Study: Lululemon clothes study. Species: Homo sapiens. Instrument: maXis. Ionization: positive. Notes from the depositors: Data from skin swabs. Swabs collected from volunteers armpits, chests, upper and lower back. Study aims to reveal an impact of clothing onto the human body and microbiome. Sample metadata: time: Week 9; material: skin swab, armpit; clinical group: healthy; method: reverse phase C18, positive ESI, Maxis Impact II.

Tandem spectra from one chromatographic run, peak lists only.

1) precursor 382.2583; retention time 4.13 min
strong (>30%): 382.2582
medium (5-30%): 85.0292 99.0792 100.0783 112.0828 133.1010 144.1208 167.1042 170.1168 175.1521 207.0350 211.0922 220.1304 222.1857 229.1259 241.1382 259.1002 265.1714 271.1588 278.0858 283.2437 307.1802 314.1053 319.0944 329.2340 332.0077 357.1599 380.2149

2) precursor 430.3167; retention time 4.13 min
strong (>30%): 428.3001
medium (5-30%): 91.0478 99.0800 109.0994 123.0623 129.1175 143.1304 145.0542 189.1577 213.1270 225.1837 227.1308 255.2019 257.1179 359.2555 385.1898 414.2185 415.2966 428.2409 430.3160
weak (<5%): 93.0674 144.1113 146.0440 147.1175 148.1217 157.0504 213.1021 293.1626

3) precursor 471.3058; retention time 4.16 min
strong (>30%): 471.3031
medium (5-30%): 99.0807 102.0919 109.0839 111.0835 123.0490 123.1153 128.0651 128.1034 140.1205 142.1196 149.0951 158.0677 159.1035 160.0847 175.0376 191.1397 208.1368 240.1064 263.1775 269.1555 277.2205 301.1750 380.2264 388.2151 419.2424 468.2946 469.2425

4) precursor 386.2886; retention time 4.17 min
strong (>30%): 384.2741 386.2882
medium (5-30%): 121.1016 123.0798 125.0947 135.1141 176.0824 187.1463 197.1244 205.1591 223.1687 224.1697 327.1447 369.2283
weak (<5%): 95.0857 97.1023 99.0865 152.0297 177.0906 193.1103 195.1386 213.1745 231.1800 233.0794 245.0782 277.2227 285.1233 292.0687

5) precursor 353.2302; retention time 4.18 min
strong (>30%): 353.2303
medium (5-30%): 103.9398 137.0866 166.0990 177.0933 189.1102 195.0969 200.1021 201.0667 212.1667 236.0868 237.1528 257.2216 273.1593 277.2028 282.7944 293.1716 297.1859 303.0923 309.1900 317.2024 325.1774 333.2313 337.2129 341.1335 346.6731 351.1630 351.2563

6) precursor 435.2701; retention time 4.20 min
strong (>30%): 417.2619 433.2116 435.2700
medium (5-30%): 105.0717 115.0388 123.1151 124.0494 125.0941 127.0730 167.1324 181.0882 184.1210 185.1168 193.0827 239.0858 245.1363 246.0831 249.0787 293.1487 324.0795 331.2059 337.2056 343.1079 365.1295 377.2280 423.1984 433.2497 433.3531

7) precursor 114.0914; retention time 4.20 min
strong (>30%): 114.0904
medium (5-30%): 113.7417 114.0605 114.3052

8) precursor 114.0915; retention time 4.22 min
strong (>30%): 114.0906
medium (5-30%): 114.0597 114.1130

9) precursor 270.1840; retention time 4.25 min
strong (>30%): 176.1435 177.1465
medium (5-30%): 86.0651 109.0631 114.0903 119.0787 146.0951 149.1267 158.1103 177.1279 188.1285 189.1323 227.2186 235.1241 253.1467 254.2378 270.1866
weak (<5%): 215.8990

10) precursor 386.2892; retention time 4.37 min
strong (>30%): 386.2930
medium (5-30%): 85.0276 93.0713 99.0827 109.1007 119.0853 123.0822 123.1043 141.1196 146.1025 149.0612 163.1456 181.0778 189.1628 190.1664 214.1821 227.1378 241.1446 243.2024 270.2383 293.2549 298.1795 309.1977 325.0883 336.1685 349.2408 351.1675 357.1451

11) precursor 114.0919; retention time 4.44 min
strong (>30%): 114.0893
medium (5-30%): 78.0822 79.2214

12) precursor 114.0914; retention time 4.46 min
strong (>30%): 114.0912
weak (<5%): 110.8883

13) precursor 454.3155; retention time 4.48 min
strong (>30%): 454.3173
medium (5-30%): 267.1665 439.2340 452.2956
weak (<5%): 93.0628 95.0918 111.0878 117.0750 129.0859 130.0652 135.1237 137.0985 139.1145 144.1042 145.0485 155.1099 161.0943 177.0831 183.1391 183.1714 197.1136 205.1911 233.1881 234.1208 277.0873 383.2150 435.2808 452.7651

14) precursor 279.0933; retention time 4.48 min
strong (>30%): 201.0504 279.0941
medium (5-30%): 86.0966 151.1106 164.0116 171.0347 173.0988 203.0459 212.0743 219.0579 227.0568 240.1745 267.0852 277.1462
weak (<5%): 127.0396 185.0575 195.1335 201.0078 202.0454 219.0298 219.1389 221.1570 235.1672 246.2273

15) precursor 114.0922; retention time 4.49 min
strong (>30%): 114.0919
medium (5-30%): 114.0564

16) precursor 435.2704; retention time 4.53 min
strong (>30%): 435.2703
medium (5-30%): 85.0207 135.1212 160.0770 161.1471 173.0776 195.1415 205.1195 245.1438 250.1581 253.1593 263.1257 277.0836 281.1393 315.1047 323.1482 351.1782 362.7060 374.0847 391.1968 399.1380 399.2693 415.1097 416.2344 417.2060 418.1828 433.2538 433.3396

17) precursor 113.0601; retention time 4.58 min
strong (>30%): 113.0593
medium (5-30%): 96.0826

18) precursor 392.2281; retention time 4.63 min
strong (>30%): 113.0594
medium (5-30%): 114.0689 123.0797 161.0559 209.1173 216.9505 236.1754 236.9595 240.2263 241.1934 248.1742 249.1791 260.1297 271.1682 283.1292 293.2132 321.2497 373.2104 375.1905 389.6852 390.2476 392.2293
weak (<5%): 139.1014 245.1560 281.1022 367.1718 375.9277

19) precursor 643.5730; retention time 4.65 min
strong (>30%): 240.2320 343.2955
medium (5-30%): 241.2360 242.2385 301.2822 307.2759 342.2727 344.2989 365.2767 643.5684
weak (<5%): 126.0580 183.1699 192.1456 217.1206 262.2105 267.1560 295.0849 302.2884 322.0961 345.2989 349.1989 353.1360 355.2386 399.2130 455.2250 455.2590 605.4002 641.3018

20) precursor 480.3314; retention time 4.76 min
strong (>30%): 480.3313
medium (5-30%): 145.0498 145.0991 159.1207 165.0942 171.1127 259.2021
weak (<5%): 86.0317 135.1163 137.1319 160.1221 169.1178 176.1419 203.0934 209.1604 233.1247 264.2635 266.1900 272.1461 277.1361 295.1463 361.2731 369.1394 413.1576 419.7309 453.2469 462.2839 477.2437

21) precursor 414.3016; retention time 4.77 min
strong (>30%): 91.0570 95.0837 99.0448 123.1150 125.0983 138.0511 149.0583 153.1291 154.1263 185.0921 189.1319 191.1833 201.1117 214.1552 217.1939 227.1280 244.2182 253.2444 256.0983 257.1830 267.1884 271.1451 279.1888 281.2757 333.0710 336.2331 337.2344 343.2403

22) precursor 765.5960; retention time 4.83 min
strong (>30%): 280.2645 316.2845 317.2901
medium (5-30%): 214.2163 250.2519 281.2656 298.2738 299.2768 765.6002
weak (<5%): 197.1918 318.2903 414.3010 450.3242

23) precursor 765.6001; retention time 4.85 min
strong (>30%): 280.2648 316.2838 765.5975
medium (5-30%): 139.0524 184.0726 197.1973 230.1640 250.2523 259.1323 281.2711 316.2273 317.2870 319.0518 335.2232 395.1972 414.3004 439.0518 439.3147 449.2883 450.3253 451.2575 451.3464 452.4767 472.3034 612.3005 625.3342 646.3187 763.4216

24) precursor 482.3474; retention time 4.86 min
strong (>30%): 482.3468
medium (5-30%): 95.0899 99.0799 105.0597 117.0664 123.1180 127.1016 135.1168 147.1186 153.1297 159.0786 163.1101 173.0988 175.0748 176.0273 183.1014 183.1930 228.1595 261.2238 280.2356 282.1826 351.1453 480.0208 480.3065
weak (<5%): 164.1545 219.2127 244.2160 281.1264

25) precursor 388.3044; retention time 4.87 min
strong (>30%): 388.3052
medium (5-30%): 85.0274 116.0816 127.0419 135.0983 145.0477 165.0513 199.1235 204.1513 219.0564 241.1447 255.0390 259.2031 260.1337 277.1571 278.0629 286.1944 289.0821 305.0725 313.0089 329.2308 335.1668 335.2018 358.1659 360.2153 369.1255 371.2367 372.2811

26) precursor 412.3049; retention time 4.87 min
strong (>30%): 412.3058
medium (5-30%): 85.0296 93.0637 95.0452 109.1028 135.1191 139.1147 145.0576 157.1254 162.1095 211.1364 213.0064 217.1096 229.1593 247.1814 251.2053 264.2354 265.1037 279.0534 284.1967 309.1278 313.1922 316.2588 339.1346 397.2154 405.1690 410.2535 410.2921

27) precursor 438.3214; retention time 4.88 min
strong (>30%): 438.3225
medium (5-30%): 99.0814 277.2138 334.2767 423.3617
weak (<5%): 86.0633 97.1002 100.0836 109.0632 123.1219 133.0980 151.0762 163.0438 163.1144 167.1429 181.1204 189.1297 197.1303 217.1974 225.1133 226.1214 259.2093 278.2188 303.1240 306.6674 316.2337 398.9951 436.2786

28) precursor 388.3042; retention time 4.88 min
strong (>30%): 388.3072
medium (5-30%): 85.0255 86.0332 123.1109 125.0965 130.0674 135.1167 139.1111 145.0526 160.1150 167.1069 180.1490 191.1756 202.1528 204.0999 204.1227 220.9733 287.1146 311.2237 329.2269 351.1151 365.1986 367.6612 369.1252 373.2189 373.3420 385.0922 386.2970

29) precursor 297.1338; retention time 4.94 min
strong (>30%): 133.0639
medium (5-30%): 95.0838 97.0670 103.0464 107.0756 108.0960 109.0692 123.0820 129.0336 129.0517 134.0679 151.0760 157.1225 195.1748 207.0835 222.8746 223.1006 233.2222 249.1069 253.1654 257.0140 266.1416 279.1591 280.2382 281.0856 281.2259 287.1613 297.1304

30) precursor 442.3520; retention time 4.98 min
strong (>30%): 442.3518
medium (5-30%): 85.0288 86.0301 165.1280 167.1790 175.1537 183.1310 227.1321 245.2202 253.1501 255.1682 261.1850 270.2252 283.1299 320.2658 320.2972 340.3239 365.2731 388.0839 440.3347
weak (<5%): 133.0689 161.1294 164.1468 167.0735 173.0306 194.0472 225.1792 288.1381

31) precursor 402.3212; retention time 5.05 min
strong (>30%): 402.3216
medium (5-30%): 85.0282 96.0906 123.0822 135.1153 145.0524 149.1366 182.1996 197.1443 200.1137 201.1038 213.0760 223.0356 228.1624 243.1433 278.1823 281.0895 305.1837 325.2282 337.1586 337.2062 340.3071 361.1720 367.3864 370.6611 373.1421 385.1431 400.3035

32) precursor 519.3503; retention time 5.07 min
strong (>30%): 519.3527
medium (5-30%): 156.1060 473.2944 517.3063
weak (<5%): 83.0874 109.0570 139.0548 147.0814 167.0657 217.0860 219.0622 227.1228 231.0957 239.1571 291.1375 297.2345 313.1849 321.1077 324.2019 359.1236 375.2184 423.2688 442.2626 459.6942 483.3203 496.2379 501.2831 507.4851

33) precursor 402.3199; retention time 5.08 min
strong (>30%): 402.3202
medium (5-30%): 85.0337 93.0713 150.9515 161.0285 165.1331 203.1026 213.0469 215.1625 223.0594 225.1552 231.1532 273.1828 277.1867 281.0895 282.1188 285.0701 305.2046 307.2153 313.0863 316.0709 345.2366 377.1652 379.6678 383.2110 384.2916 387.3271 400.3103

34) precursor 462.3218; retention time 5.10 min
strong (>30%): 403.2465 462.3177
medium (5-30%): 85.0318 105.0841 109.0610 121.1017 135.0795 143.0868 149.1365 159.1165 163.0818 173.1313 187.1083 207.1353 269.1751 278.1488 283.0627 289.1562 320.2083 346.2398 368.9719 377.2809 404.2266 404.2523 405.2366 417.2508 445.3038 460.3260

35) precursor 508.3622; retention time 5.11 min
strong (>30%): 508.3638
medium (5-30%): 105.0698 115.1115 119.0850 131.0845 132.0691 145.0489 146.0494 150.1230 173.1210 199.1316 205.1281 227.1226 229.1951 260.2136 305.2473 317.1869 335.6644 354.0953 365.1641 384.6740 397.2029 476.3272 488.3239 491.3197 498.4980 505.2700 506.2455

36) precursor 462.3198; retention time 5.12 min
strong (>30%): 462.3218
medium (5-30%): 97.0984 105.0677 129.0702 131.0617 141.0839 144.1040 147.1188 159.1034 169.0948 175.0955 227.1319 233.0765 245.1314 273.1430 281.1693 292.1302 319.2365 328.1506 332.2942 387.2216 400.1651 403.2515 405.0119 431.6884 432.2637 445.2531 460.2403

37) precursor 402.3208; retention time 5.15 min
strong (>30%): 402.3206
medium (5-30%): 85.0299 95.0799 109.1046 145.0474 147.0546 162.9444 170.9983 171.1025 197.0433 201.1402 205.1936 208.1309 213.1163 229.9976 269.2729 275.1146 276.1627 288.2423 291.1540 302.1674 315.1576 344.2598 358.2517 368.1802 368.2528 391.1768 400.2943

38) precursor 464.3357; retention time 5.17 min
strong (>30%): 464.3366
medium (5-30%): 85.0281 93.0712 95.0897 117.0705 147.1206 167.1454 197.1078 205.0825 225.1581 257.1899 263.1646 285.1505 285.2178 324.1228 351.2231 355.7874 374.1080 425.2004 462.3156
weak (<5%): 99.0727 105.0698 111.0709 131.0914 154.0758 161.1324 217.1005 221.1479

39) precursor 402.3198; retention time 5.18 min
strong (>30%): 400.3037 402.3246
medium (5-30%): 85.0316 127.0754 141.0863 145.0499 149.0951 178.0727 183.1712 184.0752 186.0556 213.1078 241.2216 248.1370 273.2188 274.1135 330.1271 335.0190 337.1548 338.8792 339.3010 361.1944 375.2490 387.2405 388.1777 395.2605 397.6833 400.4402

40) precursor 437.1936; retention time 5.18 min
strong (>30%): 437.1912
weak (<5%): 91.0553 99.0807 121.0977 145.0547 147.1211 171.1078 179.1426 193.0829 204.1254 221.0828 245.0255 255.1977 261.2188 271.1752 279.2360 316.2017 361.2436 363.2563 367.6725 391.1969 401.3174 409.1225 419.2425 420.2706 435.1920 435.2721 435.3374

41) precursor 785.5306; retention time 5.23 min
strong (>30%): 268.2628 269.2661 370.2923 371.3246
medium (5-30%): 137.0146 195.1113 207.0783 217.1418 269.2094 292.1307 295.2261 296.1301 372.3271 390.1661 393.3787 394.3182 414.3268 415.3396 441.1830 480.2084 498.7344 525.2827 530.3246 537.3322 543.2805 575.9624 720.4090 729.4330

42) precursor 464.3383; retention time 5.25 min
strong (>30%): 464.3381
medium (5-30%): 105.0720 107.0861 123.0779 128.0833 133.1012 143.1115 144.9686 158.1030 159.1162 171.1315 177.1706 178.1394 189.1154 227.1109 229.0839 230.0767 247.1251 251.1327 278.7507 283.0161 307.1631 309.1698 340.7850 409.2962 431.2465 433.2505 447.3305

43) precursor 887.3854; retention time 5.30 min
strong (>30%): 887.3911
medium (5-30%): 221.1330 231.0954 268.2617 329.3188 329.3458 330.3223 370.2896 417.1571 466.1851 501.2628 511.2415 546.0170 581.4034 866.3890 883.4329
weak (<5%): 169.0690 184.0481 194.0414 351.1707 353.1252 442.2453 587.1124 615.3047 770.4279 832.4141 841.9907 884.4307

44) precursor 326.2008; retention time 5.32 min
strong (>30%): 268.2640
medium (5-30%): 144.0396 183.1732 201.1630 201.1835 219.1948 268.2188 271.0081 291.2053
weak (<5%): 151.0787 211.2022 212.1989 227.1197 261.7258 267.1436 267.7591 268.0688 270.8638 278.7006 305.2253 308.1968 326.2021

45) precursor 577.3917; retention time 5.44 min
strong (>30%): 577.3930
medium (5-30%): 153.0875 165.0894 180.1409 209.1522 211.1066 225.0773 247.1247 249.1544 251.1292 261.1107 261.1396 265.1422 267.1614 271.0899 278.0492 311.1298 329.1508 337.1045 338.1066 359.1572 369.2091 391.2126 392.1940 418.2032 559.3176 561.7977 575.3198

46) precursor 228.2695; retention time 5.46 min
strong (>30%): 228.2682
medium (5-30%): 97.0652 105.0331 107.0840 141.0936 143.1090 149.0636 151.1130 163.9682 173.1066 191.1398 192.1902 209.1586

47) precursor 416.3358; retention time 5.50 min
strong (>30%): 416.3355
medium (5-30%): 86.0356 95.0490 97.1044 107.0840 111.0731 111.1130 113.0611 133.0644 133.0942 144.1018 175.1458 177.1625 223.0326 225.1492 227.1257 234.1542 243.1557 262.2255 281.1372 281.1796 282.1422 286.1470 299.2325 302.1783 317.6696 323.0518 339.2442

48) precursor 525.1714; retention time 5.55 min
strong (>30%): 525.1725
medium (5-30%): 97.0651 109.0664 123.0470 125.1120 149.0975 157.1177 165.0869 171.0818 173.0776 183.1388 187.1437 207.1152 215.1546 247.0997 249.1512 257.1037 267.1532 329.7436 377.2151 379.1321 403.1389 432.3052 491.3518 493.2695 498.3068 507.2599 523.3231

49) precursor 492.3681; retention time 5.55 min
strong (>30%): 492.3690
medium (5-30%): 99.0832 107.0880 119.0808 137.0937 137.1380 146.1095 160.0972 167.1171 169.1286 172.0730 191.1060 199.1529 215.1593 221.1508 247.1341 252.1591 253.1594 279.1627 300.8709 315.1649 319.1915 323.2056 351.1858 395.2287 409.2675 415.2924 455.3574

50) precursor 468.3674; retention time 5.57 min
strong (>30%): 468.3668
medium (5-30%): 95.1169 151.1153 163.1124 163.1555 187.1491 195.1749 209.1608 280.9022 285.0731 289.2611 308.2874
weak (<5%): 85.0318 99.0827 119.0873 135.0656 141.0934 143.0850 144.1040 167.1453 243.1709 266.2197 268.8974 323.1231 395.3474 425.2331 434.2119 466.2969

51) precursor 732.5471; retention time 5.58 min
strong (>30%): 233.1780 732.5446
medium (5-30%): 115.0751 117.0951 118.1006 135.0980 175.1337 184.0697 189.1624 233.1464 291.2122 347.2186 398.1320 435.6780 447.2829 474.2127 505.3195 509.3520 535.7536 574.3279 613.4044 637.2573 669.2503 679.4276 695.4361 713.5874 716.4968 716.5803
